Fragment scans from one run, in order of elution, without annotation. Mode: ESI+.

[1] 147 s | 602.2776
# mass/charge,abundance
86.0136,101
143.0466,120
143.0832,71
171.0460,428
191.0390,231
214.0937,84
242.0922,435
243.0963,57
262.0842,113
318.1150,108
319.1119,80
357.1288,235
432.1654,999
433.1689,186

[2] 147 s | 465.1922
# mass/charge,abundance
86.0131,316
120.0413,348
143.0465,238
148.0257,79
171.0462,367
189.0593,52
205.0562,213
233.1067,109
261.1042,86
300.1033,52
318.1154,999
319.1189,132
465.1939,114

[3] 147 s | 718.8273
# mass/charge,abundance
171.0451,434
244.1073,765
284.1437,305
414.1902,615
430.2235,999
432.1664,330
511.2478,726
571.2708,537
654.7974,744
655.2961,529
681.3225,788
715.3284,432
716.3287,361
718.8281,604

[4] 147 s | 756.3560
# mass/charge,abundance
155.0489,218
187.0798,499
226.0957,233
244.1092,365
318.1148,198
384.1784,190
412.2101,619
413.2132,185
469.2341,353
513.2272,493
552.2399,288
570.2515,607
571.2558,232
756.3546,999

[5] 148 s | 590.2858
# mass/charge,abundance
155.0488,191
227.0795,206
242.0922,155
272.1053,286
284.1075,215
325.1369,155
343.1488,231
400.1745,232
418.1867,999
419.1877,197
511.2839,175
518.2567,401
518.7599,200
590.2882,153

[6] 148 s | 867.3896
# mass/charge,abundance
171.0458,220
244.1066,204
286.1212,350
318.1157,293
399.1788,999
414.1870,225
454.2202,234
465.1956,303
511.2476,580
670.3027,247
681.3221,819
682.3226,279
865.3998,250
867.3917,656

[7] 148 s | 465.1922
# mass/charge,abundance
86.0131,396
120.0413,463
143.0463,274
148.0266,69
171.0462,415
187.0431,58
189.0594,65
205.0560,230
233.1059,125
261.1035,92
300.1053,61
318.1154,999
319.1190,147
465.1930,119

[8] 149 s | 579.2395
# mass/charge,abundance
120.0413,304
171.0461,564
191.0385,473
233.1067,232
242.0923,726
261.1039,259
262.0838,193
318.1303,316
357.1291,278
361.1755,177
389.1727,184
432.1659,999
433.1666,216
579.2411,673

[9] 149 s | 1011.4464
# mass/charge,abundance
226.0957,93
244.1088,176
454.1885,106
465.1924,110
467.2208,136
579.2413,88
640.2633,150
750.3109,89
768.3165,467
769.3245,204
883.3872,362
884.3873,171
1009.4654,78
1011.4457,999

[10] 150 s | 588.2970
# mass/charge,abundance
127.0479,472
155.0492,658
159.0443,391
171.0457,621
189.0588,432
227.0791,480
244.1084,679
272.1051,601
284.1073,353
286.1228,444
318.1167,482
343.1495,417
400.1744,346
418.1846,999

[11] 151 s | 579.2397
# mass/charge,abundance
86.0132,343
120.0411,360
171.0460,775
189.0587,482
191.0387,430
233.1057,281
242.0927,791
261.1039,227
318.1297,349
357.1288,446
361.1744,423
432.1646,999
433.1691,281
579.2395,526

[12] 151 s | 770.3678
# mass/charge,abundance
70.0138,283
127.0489,410
155.0487,606
171.0462,321
173.0613,999
187.0793,985
242.0926,430
244.1088,594
286.1246,386
341.1690,435
428.1714,272
527.2417,411
584.2982,472
770.3700,355

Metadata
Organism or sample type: Xenorhabdus hominickii
Mass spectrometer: impact HD
Setting: growth temperature 28 C
Extract: water
Medium: DSMZ medium 514
Strain: DSM 17903
Title: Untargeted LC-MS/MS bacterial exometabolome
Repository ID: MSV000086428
